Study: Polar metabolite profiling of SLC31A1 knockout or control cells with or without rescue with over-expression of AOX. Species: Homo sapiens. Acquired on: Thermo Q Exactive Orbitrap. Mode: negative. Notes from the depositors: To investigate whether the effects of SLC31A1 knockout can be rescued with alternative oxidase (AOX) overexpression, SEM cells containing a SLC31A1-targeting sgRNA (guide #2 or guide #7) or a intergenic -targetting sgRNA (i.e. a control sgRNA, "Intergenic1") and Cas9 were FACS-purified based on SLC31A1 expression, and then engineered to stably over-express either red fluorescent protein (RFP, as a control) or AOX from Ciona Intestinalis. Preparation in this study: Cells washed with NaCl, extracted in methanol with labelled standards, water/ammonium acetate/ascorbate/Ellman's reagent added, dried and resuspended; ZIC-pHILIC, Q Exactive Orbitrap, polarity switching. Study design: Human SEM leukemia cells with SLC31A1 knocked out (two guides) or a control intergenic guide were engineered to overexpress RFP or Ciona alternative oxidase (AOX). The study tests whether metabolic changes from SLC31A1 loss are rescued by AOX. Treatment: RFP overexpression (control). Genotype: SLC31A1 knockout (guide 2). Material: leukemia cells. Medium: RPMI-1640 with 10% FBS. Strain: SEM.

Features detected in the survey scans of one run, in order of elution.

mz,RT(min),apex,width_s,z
130.931,2.22,7.9e4,17,-
121.998,2.22,7.8e4,6,-
503.982,2.24,3.1e5,10,-
182.046,2.24,5.0e5,12,-
201.973,2.24,4.7e5,9,-
236.003,2.24,4.5e5,9,1
127.985,2.24,4.2e5,9,-
149.072,2.24,4.0e5,14,-
197.013,2.24,3.5e5,10,-
192.013,2.24,2.7e5,12,-
468.954,2.24,1.6e5,9,-
279.993,2.24,1.2e5,10,-
649.989,2.24,1.1e5,51,-
176.036,2.24,1.0e5,6,-
199.010,2.24,1.0e5,8,-
527.034,2.24,8.2e4,11,1
248.080,2.24,7.9e4,11,-
126.996,2.27,1.1e6,9,-
320.090,2.27,6.4e5,10,1
128.993,2.27,3.5e5,10,-
141.983,2.27,3.3e5,9,-
277.029,2.27,3.3e5,10,1
178.984,2.27,3.2e5,11,-
123.010,2.27,1.9e5,10,-
547.078,2.27,1.8e5,13,1
183.103,2.27,1.6e5,9,-
178.982,2.27,1.5e5,15,-
275.068,2.27,1.4e5,14,-
482.254,2.27,1.4e5,6,2
504.984,2.27,1.1e5,6,-
163.077,2.27,1.1e5,24,-
71.890,2.27,9.9e4,6,-
143.980,2.27,9.2e4,6,-
285.995,2.27,8.5e4,6,-
87.045,2.27,8.0e4,9,-
163.986,2.27,7.3e4,12,-
312.996,2.29,1.2e5,10,-
677.056,2.29,8.3e4,11,1
661.058,2.29,7.7e5,10,-
122.025,2.29,2.3e5,51,-
477.037,2.29,1.9e5,6,-
491.106,2.29,1.8e5,6,-
219.041,2.29,1.8e5,10,-
526.165,2.29,1.6e5,6,1
339.084,2.29,1.5e5,6,1
515.982,2.29,1.2e5,7,-
206.005,2.29,1.2e5,10,-
229.024,2.29,1.1e5,6,-
140.035,2.29,1.1e5,27,-
200.979,2.29,1.0e5,9,-
139.051,2.29,9.9e4,7,-
334.050,2.29,9.5e4,6,-
419.004,2.29,8.5e4,18,1
235.036,2.29,7.8e4,10,-
214.109,2.29,7.4e4,6,-
257.981,2.29,7.2e4,4,-
475.111,2.31,1.1e6,6,1
385.035,2.31,2.8e5,6,-
497.093,2.31,2.5e5,6,1
259.034,2.31,1.8e5,9,1
483.023,2.31,1.7e5,16,-
561.150,2.31,1.1e5,6,1
136.054,2.32,7.3e5,9,-
107.061,2.32,6.0e5,7,-
133.041,2.32,4.9e5,13,-
253.047,2.32,4.8e5,7,-
137.036,2.32,3.7e5,54,-
150.044,2.32,3.4e5,10,-
93.035,2.32,2.3e5,49,-
137.025,2.32,2.3e5,13,-
267.099,2.32,1.8e5,9,-
117.046,2.32,1.8e5,10,-
167.046,2.32,1.7e5,18,-
518.052,2.32,1.6e5,5,-
112.040,2.32,1.3e5,15,-
396.034,2.32,1.2e5,12,1
105.046,2.32,1.2e5,10,-
421.018,2.32,1.0e5,7,-
173.119,2.32,9.9e4,15,-
392.057,2.32,8.5e4,15,-
662.061,2.34,2.5e5,10,1
584.111,2.34,8.9e4,10,-
381.982,2.34,9.0e5,9,1
182.987,2.34,2.9e5,15,-
179.056,2.34,2.3e5,34,-
202.109,2.34,1.7e5,13,-
134.049,2.34,1.3e5,6,-
138.986,2.34,1.0e5,10,-
185.082,2.34,9.2e4,7,-
130.017,2.34,8.0e4,17,-
157.087,2.37,1.5e5,49,-
146.025,2.37,1.0e5,19,-
290.991,2.37,8.0e4,19,-
168.013,2.37,7.6e4,21,-
380.056,2.39,6.0e5,13,1
178.984,2.39,3.6e5,7,-
135.015,2.39,1.6e5,15,-
166.015,2.39,1.2e5,48,-
194.005,2.39,8.9e4,7,-
604.047,2.39,8.2e4,17,1
147.057,2.42,8.1e5,27,-
112.988,2.42,1.7e5,21,-
413.943,2.42,1.6e5,15,-
185.112,2.42,1.0e5,9,-
121.999,2.42,1.0e5,9,-
111.020,2.42,9.8e4,28,-
71.890,2.42,8.5e4,7,-
200.003,2.42,7.5e4,6,-
849.011,2.42,7.3e4,6,-
116.035,2.42,7.2e4,7,-
179.000,2.44,3.4e5,12,-
668.971,2.44,8.4e4,34,-
169.087,2.44,8.1e4,6,-
113.024,2.47,5.2e5,52,-
167.083,2.47,1.1e5,9,-
210.023,2.47,9.4e4,12,-
261.937,2.49,6.9e5,14,-
126.012,2.49,6.6e5,15,-
151.005,2.49,4.6e5,68,-
148.988,2.49,3.4e5,10,-
310.003,2.49,3.0e5,13,1
192.067,2.49,2.6e5,19,-
162.993,2.49,2.1e5,39,-
149.991,2.49,1.9e5,54,-
148.945,2.49,1.7e5,24,-
219.078,2.49,1.2e5,27,-
306.056,2.49,9.0e4,4,-
366.058,2.49,8.8e4,22,-
147.066,2.49,8.6e4,16,-
139.051,2.49,8.3e4,7,-
91.022,2.52,6.2e5,55,-
179.000,2.52,4.7e5,18,-
149.000,2.52,4.0e5,16,-
149.994,2.52,4.0e5,57,-
449.971,2.52,2.1e5,37,-
115.040,2.52,2.1e5,39,-
148.985,2.52,1.7e5,6,-
247.073,2.52,1.5e5,21,-
137.072,2.52,1.2e5,22,-
442.933,2.52,1.2e5,31,-
71.890,2.52,1.0e5,6,-
86.025,2.52,9.2e4,7,-
121.998,2.52,9.1e4,6,-
226.036,2.52,8.2e4,14,-
129.031,2.52,8.0e4,13,-
201.982,2.52,7.9e4,12,-
194.989,2.52,7.7e4,9,-
266.013,2.52,7.7e4,13,-
260.050,2.54,8.3e4,18,-
163.052,2.54,8.3e5,28,-
83.014,2.54,6.9e5,19,-
128.009,2.54,2.1e5,15,-
209.009,2.54,1.9e5,18,-
793.549,2.54,8.0e4,9,-
220.019,2.57,1.3e6,71,-
223.986,2.57,1.3e6,52,-
448.967,2.57,1.0e6,40,-
193.062,2.57,9.3e5,19,1
178.984,2.57,4.5e5,10,-
468.954,2.57,3.5e5,27,-
588.052,2.57,1.4e5,19,-
204.051,2.57,1.3e5,8,-
120.995,2.57,1.2e5,9,-
742.543,2.57,1.2e5,13,-
180.012,2.57,8.4e4,6,-
290.061,2.57,8.3e4,22,-
272.050,2.57,8.0e4,24,-
320.072,2.57,8.0e4,14,-
200.003,2.57,7.5e4,6,-
123.010,2.59,2.2e5,6,-
74.991,2.59,9.1e4,6,-
205.160,2.59,7.9e4,12,-
226.182,2.59,7.2e4,11,-
174.997,2.62,1.6e5,45,-
121.998,2.62,9.7e4,6,-
116.014,2.62,9.2e4,14,-
224.978,2.64,7.2e5,42,-
122.995,2.64,7.1e5,52,-
179.989,2.64,3.9e5,61,-
133.995,2.64,3.7e5,70,-
144.030,2.64,3.1e5,24,-
166.015,2.64,1.2e5,13,-
822.584,2.64,1.2e5,18,-
178.051,2.64,9.9e4,16,-
209.003,2.64,9.4e4,19,-
71.890,2.64,8.3e4,6,-
165.993,2.67,2.9e5,54,-
166.985,2.67,2.0e5,48,-
191.047,2.67,1.6e5,25,-
221.022,2.67,1.5e5,21,-
224.987,2.67,1.2e5,28,-
340.033,2.67,1.1e5,19,-
297.026,2.67,9.7e4,9,-
141.983,2.67,9.0e4,7,-
108.004,2.67,8.3e4,13,-
136.994,2.69,9.2e5,58,-
179.001,2.69,4.1e5,13,-
130.017,2.69,1.4e5,28,-
297.048,2.69,9.4e4,8,-
175.052,2.69,7.5e4,9,-
